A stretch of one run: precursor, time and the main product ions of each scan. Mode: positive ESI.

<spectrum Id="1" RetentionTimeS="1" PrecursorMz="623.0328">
<mz>289.940 331.951 351.959 393.970 413.977 415.974 455.986 457.983 475.992 477.988 540.005 541.010 558.016 623.032</mz>
<y>7 10 7 22 13 10 18 6 21 35 100 11 27 84</y>
</spectrum>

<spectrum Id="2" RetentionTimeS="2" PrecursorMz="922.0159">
<mz>280.102 301.081 301.140 302.151 622.044 644.006 677.943 789.984 922.017</mz>
<y>1 2 22 5 1 2 2 3 100</y>
</spectrum>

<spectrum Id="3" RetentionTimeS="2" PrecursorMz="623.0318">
<mz>289.942 331.953 351.961 393.969 413.979 415.971 455.988 457.984 475.992 477.990 540.006 541.009 558.018 623.031</mz>
<y>8 14 12 27 18 16 21 8 26 40 100 13 42 98</y>
</spectrum>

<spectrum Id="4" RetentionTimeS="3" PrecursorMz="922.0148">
<mz>185.947 216.959 260.139 301.056 301.136 302.144 565.970 644.017 677.965 790.008 922.015</mz>
<y>1 1 1 1 21 5 1 2 4 3 100</y>
</spectrum>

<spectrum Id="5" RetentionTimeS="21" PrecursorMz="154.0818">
<mz>96.066 107.036 109.048 109.073 110.032 110.067 111.035 128.023 128.045 135.028 135.091 136.080 137.048 152.054</mz>
<y>10 21 19 16 86 9 17 10 24 100 34 17 25 96</y>
</spectrum>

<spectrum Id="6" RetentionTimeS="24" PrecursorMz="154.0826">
<mz>95.058 107.033 109.071 110.032 111.039 113.028 126.033 128.043 135.030 136.030 137.114 152.031 152.055 152.084</mz>
<y>21 15 18 72 14 13 12 46 100 28 14 13 50 12</y>
</spectrum>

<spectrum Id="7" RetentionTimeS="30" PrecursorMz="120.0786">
<mz>102.044 103.053 104.057 120.077</mz>
<y>7 100 14 19</y>
</spectrum>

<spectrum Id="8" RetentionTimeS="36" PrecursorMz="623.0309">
<mz>280.091 331.952 351.959 393.970 413.976 415.972 455.990 457.985 475.993 477.988 540.007 541.008 558.017 623.033</mz>
<y>15 14 9 25 15 14 21 8 19 35 98 13 32 100</y>
</spectrum>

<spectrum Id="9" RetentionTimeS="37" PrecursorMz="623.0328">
<mz>280.087 289.945 331.951 351.954 393.970 413.979 415.972 455.983 475.993 477.987 540.006 541.011 558.013 623.031</mz>
<y>7 8 13 7 19 14 15 17 23 40 100 13 36 87</y>
</spectrum>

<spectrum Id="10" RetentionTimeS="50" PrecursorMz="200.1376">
<mz>100.072 109.063 112.033 114.064 128.031 137.040 138.051 153.137 154.087 154.140 156.083 173.076 181.089 198.118</mz>
<y>17 8 9 100 15 8 11 10 8 9 9 10 11 10</y>
</spectrum>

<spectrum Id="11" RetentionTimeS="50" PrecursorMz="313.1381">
<mz>110.069 138.050 166.048 176.098 180.086 181.089 204.105 206.110 232.099 241.080 249.124 277.119 278.111 313.139</mz>
<y>8 12 21 9 100 14 10 10 31 8 20 19 11 11</y>
</spectrum>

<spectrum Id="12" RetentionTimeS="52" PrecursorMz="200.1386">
<mz>99.039 100.074 112.071 114.064 128.033 136.075 137.046 140.074 143.071 153.135 154.144 156.071 173.066 183.998</mz>
<y>14 23 9 100 67 16 12 11 23 18 8 8 11 10</y>
</spectrum>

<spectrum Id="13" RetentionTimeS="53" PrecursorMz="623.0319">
<mz>289.940 331.954 351.956 393.970 413.975 415.975 455.986 457.983 475.995 477.989 540.005 541.013 558.017 623.033</mz>
<y>6 10 9 25 16 13 20 8 22 40 100 12 35 97</y>
</spectrum>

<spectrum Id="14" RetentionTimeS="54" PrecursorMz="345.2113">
<mz>118.082 136.060 140.074 152.058 153.068 157.135 171.068 175.112 189.089 203.137 233.034 251.046 327.077 328.080</mz>
<y>7 25 8 8 16 10 10 9 15 16 22 16 100 17</y>
</spectrum>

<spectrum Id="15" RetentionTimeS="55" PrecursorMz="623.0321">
<mz>289.943 331.950 351.960 353.954 393.967 413.976 415.970 455.986 475.992 477.988 540.006 541.013 558.016 623.033</mz>
<y>8 9 8 6 22 15 16 18 24 37 100 12 32 98</y>
</spectrum>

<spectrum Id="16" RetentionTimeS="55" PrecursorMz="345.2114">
<mz>115.088 153.068 157.132 171.072 183.112 189.083 203.134 228.093 229.097 233.032 251.042 297.137 327.077 328.077</mz>
<y>21 33 14 10 9 12 17 8 9 34 23 8 100 16</y>
</spectrum>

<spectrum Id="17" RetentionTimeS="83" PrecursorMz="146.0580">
<mz>98.025 98.086 101.059 104.046 104.996 105.053 117.058 118.054 122.019 146.058</mz>
<y>7 6 7 7 6 5 17 6 6 100</y>
</spectrum>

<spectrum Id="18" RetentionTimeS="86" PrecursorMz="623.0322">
<mz>289.941 331.952 351.959 393.972 413.975 415.969 455.986 457.985 475.994 477.988 540.006 541.009 558.018 623.032</mz>
<y>9 12 9 20 17 13 19 7 22 41 100 11 35 91</y>
</spectrum>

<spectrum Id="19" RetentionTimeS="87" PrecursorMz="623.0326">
<mz>289.944 331.952 351.959 393.969 413.975 415.974 455.986 457.984 475.992 477.991 540.006 541.010 558.019 623.032</mz>
<y>9 11 10 28 19 16 23 8 25 42 100 16 37 92</y>
</spectrum>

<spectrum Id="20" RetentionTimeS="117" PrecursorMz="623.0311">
<mz>289.945 331.951 351.961 393.970 413.975 415.973 455.985 457.982 475.994 477.988 540.006 541.012 558.016 623.032</mz>
<y>7 10 7 23 15 14 20 8 25 40 100 12 34 91</y>
</spectrum>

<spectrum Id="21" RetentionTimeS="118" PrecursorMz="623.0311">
<mz>289.942 331.953 351.960 393.970 413.978 415.972 455.986 457.983 475.993 477.989 540.007 541.007 558.018 623.032</mz>
<y>8 14 10 26 16 16 22 7 27 43 97 12 35 100</y>
</spectrum>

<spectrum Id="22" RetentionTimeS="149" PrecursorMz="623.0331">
<mz>331.953 351.960 353.957 393.969 413.978 415.973 455.987 457.978 475.994 477.990 540.006 541.008 558.015 623.032</mz>
<y>11 10 6 20 14 12 22 7 26 42 100 15 34 95</y>
</spectrum>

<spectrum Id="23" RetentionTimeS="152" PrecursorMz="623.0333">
<mz>289.943 331.954 351.962 393.970 413.978 415.972 455.987 457.986 475.994 477.987 540.006 541.011 558.016 623.032</mz>
<y>7 12 11 23 15 15 19 7 23 40 100 15 38 99</y>
</spectrum>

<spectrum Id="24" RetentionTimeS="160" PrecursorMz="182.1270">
<mz>112.112 124.048 126.062 138.066 139.072 140.076 153.096 182.130</mz>
<y>7 57 9 5 100 18 4 43</y>
</spectrum>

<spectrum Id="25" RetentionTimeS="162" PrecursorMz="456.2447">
<mz>129.100 143.116 155.079 156.076 157.131 171.110 183.075 197.126 203.137 211.109 226.115 242.147 254.109 278.125</mz>
<y>59 100 22 23 23 65 29 26 28 22 46 45 27 27</y>
</spectrum>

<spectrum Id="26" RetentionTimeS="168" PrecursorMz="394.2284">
<mz>110.066 120.078 129.102 136.074 166.083 167.081 175.117 182.080 182.127 185.165 199.105 227.101 233.130 261.122</mz>
<y>35 77 100 35 34 36 39 45 40 49 33 30 60 30</y>
</spectrum>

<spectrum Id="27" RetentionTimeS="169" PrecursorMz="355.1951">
<mz>132.075 136.110 138.091 152.073 168.137 186.086 194.082 196.130 211.103 212.100 224.126 225.128 337.186 355.199</mz>
<y>38 15 8 5 36 34 8 20 8 30 100 11 6 6</y>
</spectrum>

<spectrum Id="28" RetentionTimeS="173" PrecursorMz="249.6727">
<mz>110.066 120.080 129.101 136.071 137.046 158.089 175.115 176.123 187.121 199.176 206.106 215.123 234.147 248.162</mz>
<y>14 15 23 14 38 22 100 29 18 18 15 20 19 37</y>
</spectrum>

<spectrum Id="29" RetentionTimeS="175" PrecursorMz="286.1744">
<mz>114.063 115.071 129.100 140.081 152.082 170.055 175.118 184.068 186.084 201.102 229.094 232.108 254.151 256.108</mz>
<y>100 18 40 25 51 30 34 33 94 20 37 21 30 44</y>
</spectrum>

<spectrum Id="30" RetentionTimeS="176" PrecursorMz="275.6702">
<mz>103.051 110.067 112.083 120.078 136.071 158.071 175.119 185.103 216.138 229.101 231.115 239.149 256.169 258.152</mz>
<y>8 11 9 100 12 9 39 14 8 10 10 36 14 8</y>
</spectrum>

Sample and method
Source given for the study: animalia
Instrument: maXis
Preparation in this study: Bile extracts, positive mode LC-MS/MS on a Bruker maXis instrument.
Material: bile
Method: positive mode LC-MS/MS, maXis
Data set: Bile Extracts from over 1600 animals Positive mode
